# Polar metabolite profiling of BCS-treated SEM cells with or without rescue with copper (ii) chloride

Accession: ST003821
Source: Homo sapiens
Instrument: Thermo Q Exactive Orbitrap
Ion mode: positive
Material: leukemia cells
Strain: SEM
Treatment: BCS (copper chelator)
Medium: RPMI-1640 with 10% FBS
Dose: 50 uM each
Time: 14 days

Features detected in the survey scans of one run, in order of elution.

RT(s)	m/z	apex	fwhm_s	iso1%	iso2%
115	84.619	4.2e5	16	-	-
115	279.231	3.7e5	15	-	-
115	223.169	3.2e5	9	-	-
115	173.132	2.2e5	15	-	-
117	207.174	7.9e5	12	-	-
117	477.378	6.9e5	12	-	-
117	233.153	6.6e5	12	-	-
117	802.624	5.8e5	20	-	-
117	528.272	5.5e5	7	-	-
117	549.978	5.5e5	12	-	-
117	305.210	5.4e5	12	-	-
117	634.403	5.4e5	9	-	-
117	295.189	5.2e5	13	-	-
117	321.241	4.8e5	13	-	-
117	636.419	4.8e5	9	-	-
117	305.247	4.6e5	10	-	-
117	666.431	4.6e5	9	-	-
117	345.205	4.6e5	9	-	-
117	337.236	4.4e5	15	-	-
117	293.174	4.4e5	18	-	-
117	774.627	4.4e5	17	-	-
117	209.117	4.2e5	16	-	-
117	306.124	4.0e5	10	-	-
117	312.114	3.3e5	31	-	-
117	267.195	3.1e5	9	-	-
117	507.200	2.9e5	21	-	-
117	328.109	2.8e5	28	-	-
117	354.263	2.8e5	7	-	-
117	336.252	2.7e5	7	-	-
117	330.263	2.7e5	7	-	-
117	252.997	2.6e5	7	-	-
118	316.210	7.8e5	10	-	-
118	263.164	7.4e5	12	-	-
118	335.221	7.3e5	16	-	-
118	284.221	6.7e5	10	-	-
118	281.174	5.5e5	12	-	-
118	247.169	5.1e5	9	-	-
118	352.247	4.8e5	12	-	-
118	785.645	4.7e5	16	-	-
118	384.294	4.5e5	6	-	-
118	620.387	4.5e5	9	-	-
118	729.586	4.3e5	13	-	-
118	323.220	4.1e5	9	-	-
118	78.285	4.1e5	13	-	-
118	218.138	3.8e5	6	-	-
118	309.205	3.7e5	16	-	-
118	199.133	2.6e5	6	-	-
120	299.199	7.3e5	16	-	-
120	209.060	7.0e5	9	-	-
120	256.227	6.1e5	9	-	-
120	524.335	5.8e5	7	-	-
120	279.180	5.7e5	6	-	-
120	191.164	5.7e5	13	-	-
120	219.101	5.6e5	16	-	-
120	233.174	5.6e5	6	-	-
120	117.091	5.5e5	10	-	-
120	307.226	5.0e5	7	-	-
120	235.154	4.9e5	6	-	-
120	255.159	4.9e5	9	-	-
120	608.390	4.9e5	16	-	-
120	249.184	4.6e5	10	-	-
120	291.195	4.3e5	18	-	-
120	181.122	3.8e5	22	-	-
120	289.216	3.8e5	15	-	-
120	258.148	3.7e5	6	-	-
120	275.200	3.4e5	13	-	-
120	287.200	3.2e5	13	-	-
120	368.241	3.1e5	15	-	-
120	307.190	3.0e5	10	-	-
120	319.189	3.0e5	13	-	-
120	115.075	2.8e5	22	-	-
120	121.101	2.3e5	22	-	-
121	175.148	7.9e5	12	-	-
121	209.153	7.7e5	18	-	-
121	192.138	7.3e5	9	-	-
121	333.205	7.2e5	18	-	-
121	594.375	6.2e5	10	-	-
121	219.174	5.2e5	12	-	-
121	522.319	5.0e5	9	-	-
121	349.200	3.8e5	21	-	-
121	501.115	3.5e5	13	-	-
121	137.096	3.2e5	18	-	-
121	302.211	3.2e5	9	-	-
121	487.098	3.2e5	9	-	-
121	256.154	3.1e5	7	-	-
121	133.101	3.0e5	19	-	-
121	211.133	3.0e5	18	-	-
121	151.112	2.9e5	19	-	-
121	185.117	2.9e5	27	-	-
121	225.148	2.9e5	10	-	-
121	109.101	2.3e5	24	-	-
121	125.096	2.2e5	31	-	-
123	276.159	6.8e5	9	-	-
123	787.660	6.5e5	24	-	-
123	286.248	5.8e5	12	-	-
123	101.060	5.5e5	15	-	-
123	259.169	5.0e5	10	-	-
123	303.194	4.5e5	13	-	-
123	113.060	4.1e5	7	-	-
123	272.222	3.6e5	9	-	-
123	221.138	3.6e5	6	-	-
123	195.138	3.6e5	24	-	-
123	277.179	3.3e5	28	-	-
123	235.169	3.0e5	18	-	-
123	421.334	2.5e5	158	-	-
123	141.091	2.5e5	25	-	-
123	191.143	2.4e5	15	-	-
123	135.080	2.2e5	22	-	-
124	544.340	7.2e5	10	35	-
124	330.336	6.9e5	16	-	-
124	114.037	6.5e5	7	-	-
124	207.159	6.2e5	6	-	-
124	153.091	5.0e5	22	-	-
124	380.166	4.6e5	176	-	-
124	241.170	4.5e5	10	-	-
124	295.210	4.1e5	9	-	-
124	588.242	3.9e5	9	-	-
124	373.060	3.8e5	6	-	-
124	91.054	3.3e5	9	-	-
124	570.353	3.3e5	6	-	-
124	574.262	3.1e5	12	-	-
124	283.164	2.7e5	6	-	-
124	281.139	2.3e5	101	-	-
124	267.159	2.2e5	9	-	-
124	157.086	2.0e5	7	-	-
125	815.692	6.4e5	25	46	-
125	473.082	6.3e5	10	-	-
125	123.080	6.0e5	22	-	-
125	228.123	6.0e5	9	-	-
125	399.356	5.1e5	9	-	-
125	200.164	4.6e5	16	-	-
125	331.153	4.5e5	9	-	-
125	169.086	4.4e5	22	-	-
125	178.123	4.1e5	64	-	-
125	482.323	3.7e5	10	-	-
125	252.060	3.3e5	7	-	-
125	139.075	3.2e5	18	-	-
125	510.355	2.5e5	7	-	-
127	220.133	4.4e5	9	-	-
127	564.356	4.1e5	7	-	-
127	207.138	3.0e5	9	-	-
127	318.205	2.8e5	6	-	-
127	348.273	2.7e5	6	-	-
127	433.195	2.7e5	7	-	-
127	297.134	2.5e5	106	-	-
127	371.313	2.3e5	184	-	-
127	168.138	2.2e5	25	-	-
127	289.179	1.7e5	9	-	-
128	520.332	6.6e5	9	-	-
128	309.126	5.7e5	7	-	-
128	275.164	4.8e5	12	-	-
128	155.107	4.6e5	32	-	-
128	191.128	3.2e5	9	-	-
128	223.117	3.2e5	6	-	-
128	230.117	3.0e5	7	-	-
128	189.091	2.3e5	12	-	-
128	946.710	2.2e5	12	-	-
128	234.149	1.7e5	24	-	-
128	238.090	1.6e5	111	-	-
130	357.132	7.5e5	15	-	-
130	476.305	7.5e5	9	-	-
130	375.142	7.5e5	13	25	-
130	183.102	6.8e5	10	-	-
130	180.175	6.4e5	7	-	-
130	395.993	5.3e5	9	-	-
130	348.063	5.2e5	10	-	-
130	163.148	4.6e5	9	-	-
130	181.159	3.5e5	7	-	-
130	208.169	3.5e5	13	-	-
130	338.243	2.9e5	7	-	-
131	302.243	7.7e5	7	-	-
131	590.258	5.2e5	10	-	-
131	413.020	5.1e5	9	-	-
131	126.055	4.9e5	6	-	-
131	184.052	3.8e5	9	-	-
131	266.172	3.3e5	6	-	-
131	149.117	3.0e5	7	-	-
131	279.170	2.9e5	7	-	-
131	230.248	2.7e5	7	-	-
131	346.155	2.4e5	9	-	-
131	249.148	1.5e5	9	-	-
133	207.149	6.8e5	9	-	-
133	179.091	6.6e5	7	-	-
133	274.274	6.6e5	12	-	-
133	517.120	6.5e5	9	-	-
133	341.137	5.5e5	22	-	-
133	359.148	4.7e5	13	-	-
133	196.118	4.7e5	7	-	-
133	158.081	4.4e5	6	-	-
133	238.044	3.3e5	6	-	-
133	391.137	3.1e5	7	-	-
133	221.165	3.0e5	7	-	-
133	396.198	1.2e5	16	-	-
134	240.232	7.4e5	7	-	-
134	299.075	7.2e5	7	-	-
134	223.154	4.8e5	7	-	-
134	210.170	4.4e5	7	-	-
134	130.159	3.2e5	120	-	-
134	205.086	2.9e5	106	-	-
134	345.132	2.9e5	15	-	-
134	178.159	2.6e5	110	-	-
134	123.100	2.4e5	110	-	-
134	203.062	1.9e5	114	-	-
134	595.214	1.7e5	7	-	-
134	300.289	1.7e5	6	-	-
134	461.206	1.4e5	117	-	-
136	271.096	7.7e5	12	-	-
136	266.222	7.1e5	9	-	-
136	257.065	6.1e5	9	-	-
136	327.200	5.7e5	6	-	-
136	393.153	5.4e5	7	-	-
136	165.112	4.6e5	6	-	-
136	208.133	4.2e5	7	-	-
136	152.128	3.6e5	18	-	-
136	347.111	3.4e5	10	-	-
136	206.092	2.9e5	6	-	-
136	193.134	2.9e5	10	-	-
136	156.138	2.8e5	18	-	-
136	208.112	2.7e5	6	-	-
136	73.065	2.6e5	10	-	-
136	239.055	2.6e5	9	-	-
136	253.154	2.3e5	12	-	-
136	187.097	2.3e5	18	-	-
136	352.114	2.2e5	7	-	-
136	166.123	2.0e5	6	-	-
136	974.742	1.9e5	16	-	-
136	217.086	1.7e5	7	-	-
136	161.060	1.6e5	10	-	-
136	681.476	1.6e5	120	-	-
136	211.180	1.4e5	27	-	-
137	230.175	7.2e5	7	-	-
137	516.008	6.9e5	9	-	-
137	534.233	6.2e5	7	-	-
137	184.060	6.0e5	6	-	-
137	319.117	4.6e5	7	-	-
137	481.184	4.5e5	9	-	-
137	451.062	4.2e5	7	-	-
137	280.238	3.3e5	6	-	-
137	131.049	3.2e5	6	-	-
137	177.055	1.7e5	22	-	-
137	107.070	1.5e5	35	-	-
137	184.170	1.4e5	7	-	-
139	179.128	7.8e5	6	-	-
139	336.064	7.1e5	6	-	-
139	167.107	6.9e5	7	-	-
139	313.967	6.3e5	6	-	-
139	295.164	4.1e5	6	-	-
139	219.057	4.0e5	7	-	-
139	180.102	4.0e5	13	-	-
139	485.083	4.0e5	6	-	-
139	124.087	3.4e5	128	-	-
139	209.138	3.2e5	12	-	-
139	194.118	3.1e5	97	-	-
139	237.160	3.0e5	4	-	-
139	280.100	2.9e5	12	-	-
139	144.138	2.6e5	110	-	-
139	179.070	2.6e5	12	-	-
139	258.170	2.6e5	7	-	-
139	241.154	2.6e5	9	-	-
139	152.107	2.5e5	24	-	-
139	142.123	2.5e5	21	-	-
139	158.117	2.5e5	15	-	-
139	156.102	2.0e5	15	-	-
139	136.076	1.8e5	13	-	-
139	200.128	1.8e5	12	-	-
139	123.092	1.8e5	10	-	-
139	126.091	1.7e5	16	-	-
139	151.039	1.5e5	22	-	-
139	140.107	1.5e5	10	-	-
139	154.123	1.4e5	25	-	-
139	127.075	1.4e5	10	-	-
140	245.138	7.0e5	6	-	-
140	151.087	6.9e5	6	-	-
140	227.128	4.6e5	6	-	-
140	341.169	3.6e5	6	-	-
140	170.117	3.5e5	24	-	-
140	186.112	3.0e5	9	-	-
140	136.039	2.7e5	9	-	-
140	304.109	2.5e5	6	-	-
140	153.102	2.3e5	12	-	-
140	308.069	2.0e5	7	-	-
140	160.133	2.0e5	95	-	-
140	324.083	2.0e5	6	-	-
140	171.102	1.7e5	9	-	-
140	227.102	1.5e5	20	-	-
140	267.170	1.5e5	6	-	-
140	230.139	1.5e5	6	-	-
140	242.175	1.3e5	18	-	-
140	213.123	1.2e5	98	-	-
142	177.112	6.9e5	12	-	-
142	142.086	2.3e5	54	-	-
142	309.060	2.2e5	16	-	-
142	174.112	2.2e5	21	-	-
142	128.107	1.9e5	33	-	-
142	356.253	1.6e5	6	-	-
142	489.089	1.4e5	7	-	-
142	173.081	1.3e5	13	-	-
142	168.102	1.1e5	39	-	-
143	125.107	1.7e5	12	-	-
143	205.191	1.0e5	117	-	-
145	132.102	1.6e5	20	-	-
145	235.169	8.2e4	58	-	-
146	234.077	5.8e5	57	-	-
146	250.051	1.6e5	54	-	-
146	946.710	6.6e4	9	-	-
148	161.165	3.4e5	107	-	-
148	189.196	1.9e5	101	-	-
148	449.336	1.2e5	104	-	-
148	159.185	8.4e4	12	-	-
148	365.205	7.1e4	9	-	-
149	139.123	2.5e5	20	-	-
149	838.553	1.1e5	23	-	-
149	155.118	8.8e4	38	-	-
149	117.070	8.8e4	72	-	-
151	197.081	4.4e5	14	-	-
151	141.066	4.2e5	15	-	-
151	121.076	2.6e5	18	-	-
151	290.094	1.0e5	15	-	-
151	214.107	1.0e5	18	-	-
151	206.139	8.3e4	21	-	-
151	209.044	7.5e4	6	-	-
151	161.096	6.7e4	11	-	-
152	160.076	1.4e5	12	-	-
152	218.081	1.2e5	14	-	-
152	356.167	9.3e4	69	-	-
152	103.131	9.2e4	44	-	-
152	297.180	9.1e4	17	-	-
152	227.175	8.8e4	17	-	-
152	293.195	7.6e4	14	-	-
154	124.076	5.2e5	14	-	-
154	198.053	1.5e5	11	-	-
155	181.026	7.8e5	12	-	-
155	172.097	2.7e5	29	-	-
155	195.065	1.1e5	11	-	-
155	239.078	1.1e5	11	-	-
155	215.055	1.0e5	12	-	-
157	227.055	6.4e5	15	14	-
157	261.037	4.7e5	12	-	-
157	297.107	1.9e5	12	-	-
157	113.107	1.1e5	78	-	-
157	272.185	1.0e5	58	-	-
157	342.117	9.6e4	8	-	-
157	279.092	7.4e4	12	-	-
157	294.205	7.1e4	30	-	-
157	177.066	7.1e4	11	-	-
158	239.055	6.4e5	15	12	-
158	277.010	3.4e5	12	-	-
158	129.102	2.1e5	92	-	-
158	166.050	2.1e5	14	-	-
158	284.112	1.6e5	12	-	-
158	98.060	1.3e5	14	-	-
158	249.037	1.2e5	9	-	-
158	226.159	8.0e4	20	-	-
158	199.097	7.4e4	17	-	-
158	610.179	6.2e4	14	-	-
160	162.055	3.8e5	11	-	-
160	110.060	3.6e5	14	-	-
160	126.055	1.8e5	17	-	-
160	210.013	1.5e5	27	-	-
160	232.081	1.1e5	27	-	-
160	205.097	1.1e5	15	-	-
160	161.107	9.6e4	51	-	-
160	299.951	8.5e4	12	-	-
161	208.016	4.6e5	29	-	-
161	140.034	2.3e5	15	-	-
161	286.248	9.9e4	17	-	-
161	91.054	9.2e4	58	-	-
161	157.086	6.4e4	12	-	-
163	116.016	3.1e5	29	-	-
163	194.081	2.6e5	33	-	-
163	170.045	1.8e5	15	-	-
163	307.045	1.6e5	18	-	-
163	168.069	7.2e4	18	-	-
164	130.086	4.9e5	21	-	-
164	198.076	3.2e5	12	-	-
164	127.050	2.9e5	14	-	-
164	147.092	2.6e5	127	-	-
164	175.123	1.2e5	82	-	-
164	183.113	1.2e5	27	-	-
164	229.154	7.4e4	43	-	-
164	428.020	7.1e4	54	-	-
164	374.361	6.3e4	23	-	-
166	100.076	6.5e5	35	-	-
166	294.054	3.4e5	20	-	-
166	112.076	1.8e5	86	-	-
166	188.055	1.1e5	14	-	-
166	223.096	1.1e5	24	-	-
166	211.108	8.1e4	24	-	-
166	257.149	8.1e4	30	-	-
166	186.124	6.7e4	39	-	-
167	366.074	2.3e5	35	-	-
167	191.081	1.2e5	18	-	-
167	178.050	1.0e5	17	-	-
167	569.009	9.3e4	15	-	-
167	211.060	8.7e4	26	-	-
167	341.169	6.3e4	8	-	-
169	131.082	1.9e5	15	-	-
169	165.048	1.8e5	11	-	-
169	332.330	1.4e5	27	-	-
169	144.102	1.1e5	78	-	-
